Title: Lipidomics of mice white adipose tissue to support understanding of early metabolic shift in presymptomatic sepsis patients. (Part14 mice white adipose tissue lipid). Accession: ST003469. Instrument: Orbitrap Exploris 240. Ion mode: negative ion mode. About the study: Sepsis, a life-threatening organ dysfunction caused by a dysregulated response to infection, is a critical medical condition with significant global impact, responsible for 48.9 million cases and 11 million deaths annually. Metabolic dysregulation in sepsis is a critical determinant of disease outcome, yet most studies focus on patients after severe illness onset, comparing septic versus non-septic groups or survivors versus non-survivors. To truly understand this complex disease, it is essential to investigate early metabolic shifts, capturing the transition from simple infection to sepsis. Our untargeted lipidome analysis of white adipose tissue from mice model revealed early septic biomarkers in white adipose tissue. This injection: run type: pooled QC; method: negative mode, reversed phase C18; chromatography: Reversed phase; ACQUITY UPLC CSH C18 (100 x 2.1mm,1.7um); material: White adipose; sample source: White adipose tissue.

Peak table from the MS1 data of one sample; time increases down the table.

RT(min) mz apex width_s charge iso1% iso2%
2.19 357.013 9.8e5 8 1 32 19
2.19 421.226 9.5e5 5 1 21 -
2.19 225.008 6.1e5 6 - - -
2.19 297.153 5.7e5 5 1 22 -
2.19 429.195 3.7e5 3 - - -
2.19 393.104 3.4e5 6 - - -
2.20 311.169 1.2e6 5 1 20 -
2.20 325.184 1.2e6 5 1 24 -
2.20 752.510 8.0e5 4 1 45 -
2.20 339.200 7.2e5 5 1 26 -
2.20 693.548 5.5e5 3 1 42 -
2.20 391.262 4.7e5 3 - - -
2.20 735.519 4.6e5 4 - - -
2.20 235.926 4.5e5 13 - - -
2.20 672.137 4.2e5 5 - - -
2.20 265.148 4.0e5 4 - - -
2.21 445.239 2.9e6 6 1 26 5
2.21 373.045 2.6e6 6 1 29 21
2.21 431.032 1.5e6 10 1 36 22
2.21 474.192 7.5e5 6 1 27 -
2.21 445.084 6.6e5 5 1 40 30
2.21 604.150 5.3e5 5 - - -
2.21 242.943 4.7e5 12 - - -
2.21 542.179 3.5e5 5 1 29 -
2.22 655.065 1.0e6 7 1 50 -
2.22 464.163 9.2e5 6 - - -
2.22 389.076 5.0e5 6 - - -
2.22 440.889 3.4e5 10 - - -
2.22 777.073 3.4e5 5 1 63 -
2.23 859.346 9.0e5 3 1 49 -
2.23 458.128 5.1e5 3 - - -
2.23 452.139 4.0e5 3 - - -
2.24 953.122 3.1e6 3 1 92 88
2.24 490.111 2.0e6 4 1 24 95
2.24 449.043 1.2e6 3 1 41 -
2.24 301.023 9.2e5 5 1 17 -
2.24 1025.162 9.0e5 3 1 87 100
2.24 494.105 8.3e5 3 - - -
2.24 303.233 7.7e5 3 - - -
2.25 655.976 3.5e6 4 1 54 69
2.25 584.078 2.9e6 4 1 43 29
2.25 666.005 2.5e6 4 1 51 41
2.25 300.026 1.5e6 4 - - -
2.25 561.055 1.4e6 3 1 23 -
2.25 1096.083 6.9e5 3 1 104 84
2.25 201.071 3.3e5 4 - - -
2.27 637.050 3.3e6 4 1 56 36
2.27 717.105 2.7e6 5 1 63 57
2.27 1193.190 1.4e6 3 1 111 101
2.28 645.947 1.5e6 4 1 60 91
2.28 591.119 6.9e5 4 1 43 -
2.28 653.107 6.5e5 3 - - -
2.28 623.090 4.8e5 3 1 54 -
2.28 581.049 4.5e5 7 - - -
2.28 1103.142 4.3e5 4 1 94 -
2.29 785.092 2.9e6 5 1 67 -
2.29 707.076 2.6e6 5 1 61 81
2.29 734.095 2.0e6 4 1 66 45
2.29 799.959 7.3e5 3 1 49 -
2.29 599.057 6.1e5 6 - - -
2.29 597.079 6.0e5 3 1 44 -
2.29 1112.120 4.9e5 4 1 93 84
2.30 805.993 3.6e6 4 1 59 70
2.30 787.068 3.0e6 4 - - -
2.30 816.021 1.8e6 4 1 67 45
2.30 789.065 1.7e6 4 1 53 21
2.30 795.964 1.4e6 4 1 54 84
2.30 670.030 1.3e6 5 1 59 -
2.30 683.057 1.1e6 4 1 40 44
2.30 657.046 1.0e6 3 1 63 42
2.30 700.020 5.7e5 3 1 57 71
2.30 1262.136 5.2e5 3 1 84 105
2.30 681.096 4.9e5 3 - - -
2.30 710.046 4.3e5 3 - - -
2.30 747.097 3.6e5 3 1 64 62
2.31 537.114 2.9e6 5 1 42 31
2.31 682.034 2.9e6 3 1 30 26
2.31 573.090 1.7e6 4 1 52 55
2.31 1128.150 1.0e6 3 1 103 102
2.31 600.109 8.9e5 3 1 41 36
2.31 493.070 8.8e5 5 1 36 -
2.31 665.974 8.1e5 3 - - -
2.31 701.982 7.1e5 3 1 48 -
2.31 660.001 6.7e5 5 1 50 -
2.31 583.118 6.2e5 4 1 51 28
2.31 693.950 5.5e5 3 - - -
2.31 523.060 5.5e5 3 - - -
2.31 691.953 5.5e5 3 - - -
2.31 451.058 4.7e5 3 - - -
2.31 1126.165 3.8e5 3 - - -
2.31 256.955 3.5e5 7 - - -
2.31 519.104 3.4e5 3 1 49 -
2.32 661.977 1.8e6 3 1 55 102
2.33 505.142 9.1e5 3 - - -
2.34 1052.149 1.4e6 2 1 104 -
2.34 1055.148 9.0e5 3 - - -
2.35 576.109 2.5e6 5 - - -
2.35 501.087 1.9e6 7 - - -
2.35 524.112 1.5e6 7 - - -
2.36 227.493 1.3e6 5 - - -
